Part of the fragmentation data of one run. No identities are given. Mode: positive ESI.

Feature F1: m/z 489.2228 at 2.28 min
mz,intensity
146.8710,5
146.8762,5
148.8881,10
232.9830,39
250.9982,6
294.9951,31
489.2249,100

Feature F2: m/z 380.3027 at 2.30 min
mz,intensity
57.0735,10
149.0224,31
150.0252,28
195.0361,18
250.0660,5
279.2160,100
297.2286,67
298.1935,22

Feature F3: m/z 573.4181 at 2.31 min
mz,intensity
116.9684,7
195.0364,31
217.0118,4
453.1809,55
471.1929,12
513.2091,6
554.3236,6
555.3420,4
573.4164,100

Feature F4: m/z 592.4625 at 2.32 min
mz,intensity
233.9856,11
279.2332,9
294.2555,6
295.1920,63
313.1996,19
398.2418,7
459.2186,19
510.7722,8
532.2772,45
551.4287,100
551.4634,19
574.4246,17
575.4731,9

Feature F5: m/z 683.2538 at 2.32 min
mz,intensity
195.0341,5
324.9059,12
427.0108,100
445.0165,9
554.3402,8
554.8342,7
554.8568,6
683.2510,65

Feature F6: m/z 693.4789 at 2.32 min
mz,intensity
184.0742,12
415.2105,8
487.2647,13
611.3959,9
633.4023,14
633.4338,100
635.4489,15
649.4548,56
651.4341,10
693.4880,12

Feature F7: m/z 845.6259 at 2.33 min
mz,intensity
104.1058,3
184.0749,10
185.0743,3
650.4229,7
651.4008,7
651.4372,42
785.4050,5
785.4169,4
785.4352,15
827.4181,4
845.6265,100

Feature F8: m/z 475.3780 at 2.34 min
mz,intensity
217.0159,5
281.1388,5
295.1972,100
355.2137,35
475.3850,67

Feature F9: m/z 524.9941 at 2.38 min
mz,intensity
104.1086,12
125.0000,8
184.0735,100
258.1109,5
341.3078,7
506.3631,44
507.3669,6
522.7108,5

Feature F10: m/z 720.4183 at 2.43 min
mz,intensity
184.0739,7
508.3634,5
524.3688,11
525.3759,31
526.3790,100
720.4099,30

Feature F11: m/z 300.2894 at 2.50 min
mz,intensity
130.9386,16
195.0471,4
259.0668,41
265.1847,25
283.1732,9
283.1898,21
300.2876,100

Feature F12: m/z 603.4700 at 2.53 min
mz,intensity
203.1468,8
219.1746,19
321.2100,100
339.2224,12
542.2299,6
603.4666,78

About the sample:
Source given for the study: Homo sapiens/Rattus norvegicus
Study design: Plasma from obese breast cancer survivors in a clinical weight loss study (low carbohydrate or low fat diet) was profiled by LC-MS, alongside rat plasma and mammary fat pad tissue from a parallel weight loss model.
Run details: method: QTOF positive mode
Title: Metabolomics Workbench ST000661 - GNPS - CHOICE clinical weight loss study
